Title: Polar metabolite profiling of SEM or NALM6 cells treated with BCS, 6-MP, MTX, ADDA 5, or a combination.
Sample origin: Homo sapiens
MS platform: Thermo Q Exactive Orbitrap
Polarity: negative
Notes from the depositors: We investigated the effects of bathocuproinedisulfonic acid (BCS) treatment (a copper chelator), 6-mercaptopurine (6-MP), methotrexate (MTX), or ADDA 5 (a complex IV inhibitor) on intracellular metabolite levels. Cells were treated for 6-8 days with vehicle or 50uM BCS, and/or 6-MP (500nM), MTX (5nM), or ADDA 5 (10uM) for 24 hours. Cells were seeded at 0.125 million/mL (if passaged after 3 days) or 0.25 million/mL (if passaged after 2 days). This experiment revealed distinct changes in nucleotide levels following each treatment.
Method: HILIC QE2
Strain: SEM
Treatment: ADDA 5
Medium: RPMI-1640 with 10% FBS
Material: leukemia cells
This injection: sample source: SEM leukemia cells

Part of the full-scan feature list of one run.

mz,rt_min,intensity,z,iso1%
111.010,17.61,3.4e5,-,-
121.031,17.61,2.3e5,-,-
101.025,17.66,2.4e5,-,-
143.109,17.66,2.1e5,-,-
118.943,17.69,3.0e5,-,-
101.025,17.74,2.2e5,1,6
94.981,17.94,1.9e6,-,-
135.031,17.94,4.7e5,-,-
158.936,17.97,1.7e5,-,-
89.024,18.02,2.7e5,-,-
111.010,18.05,3.1e5,-,-
101.025,18.05,2.2e5,-,-
94.993,18.20,1.9e5,-,-
180.959,18.23,2.2e5,-,-
122.969,18.26,3.8e5,-,-
246.930,18.31,2.1e5,1,13
224.907,18.31,1.5e5,-,-
264.899,18.31,1.3e5,-,-
127.005,18.41,1.9e5,-,-
80.965,18.43,5.4e5,-,-
365.993,18.43,1.9e5,-,-
127.005,18.48,2.1e5,-,-
99.009,18.48,2.0e5,-,-
966.015,18.51,1.4e5,-,-
122.964,18.53,2.0e5,-,-
162.952,18.53,1.4e5,-,-
229.027,18.53,1.4e5,-,-
124.002,18.53,1.3e5,-,-
873.381,18.56,2.7e5,-,-
979.346,18.56,1.4e5,-,-
162.954,18.61,7.8e5,-,-
162.906,18.61,3.9e5,-,-
228.914,18.61,1.6e5,-,-
124.003,18.61,1.5e5,-,-
122.933,18.61,1.5e5,-,-
294.769,18.61,1.3e5,-,-
228.917,18.63,3.0e5,-,-
654.792,18.63,2.4e5,-,-
162.948,18.63,1.9e5,-,-
230.948,18.63,1.6e5,-,-
224.907,18.63,1.6e5,-,-
352.862,18.65,8.9e5,-,-
248.895,18.65,3.7e5,-,-
182.924,18.65,3.6e5,-,-
268.936,18.65,1.8e5,-,-
228.951,18.65,1.7e5,-,-
481.887,18.67,1.9e5,-,-
123.972,18.68,5.4e5,-,-
792.245,18.68,3.9e5,-,-
420.864,18.68,3.2e5,-,-
400.890,18.68,3.1e5,-,-
873.383,18.68,2.8e5,-,-
225.969,18.68,2.6e5,-,-
243.979,18.68,2.2e5,-,-
134.975,18.68,1.7e5,-,-
74.962,18.68,1.4e5,-,-
354.859,18.70,2.5e5,-,-
454.352,18.70,2.3e5,-,-
908.710,18.70,1.2e6,-,-
286.890,18.70,1.2e6,-,-
246.898,18.70,1.0e6,-,-
970.687,18.70,9.4e5,-,-
931.696,18.70,7.7e5,-,-
719.264,18.70,6.5e5,2,94
468.855,18.70,3.3e5,-,-
228.947,18.70,3.3e5,-,-
122.964,18.70,3.1e5,-,-
527.330,18.70,2.0e5,-,-
162.975,18.70,1.9e5,-,-
228.909,18.70,1.4e5,-,-
70.313,18.70,1.3e5,-,-
661.450,18.70,1.3e5,-,-
334.880,18.72,2.8e5,-,-
567.831,18.72,1.7e5,-,-
758.757,18.73,1.4e6,1,19
507.835,18.73,1.4e6,1,42
897.707,18.73,1.3e6,-,-
180.927,18.73,1.0e6,-,-
802.740,18.73,9.5e5,-,-
392.855,18.73,8.4e5,-,-
295.405,18.73,7.7e5,-,-
560.317,18.73,7.0e5,2,61
767.416,18.73,5.8e5,-,-
789.407,18.73,5.0e5,-,-
792.745,18.73,4.4e5,-,-
548.829,18.73,3.9e5,-,-
845.228,18.73,3.1e5,-,-
489.853,18.73,2.7e5,-,-
401.081,18.73,1.9e5,-,-
564.792,18.73,1.7e5,-,-
661.773,18.73,1.6e5,-,-
242.945,18.73,1.5e5,-,-
334.729,18.73,1.4e5,-,-
555.808,18.73,1.3e5,-,-
359.891,18.73,1.3e5,-,-
453.850,18.75,2.0e6,1,9
368.384,18.75,2.0e6,-,-
401.370,18.75,2.0e6,1,5
348.888,18.75,1.2e6,-,-
309.951,18.75,1.1e6,-,-
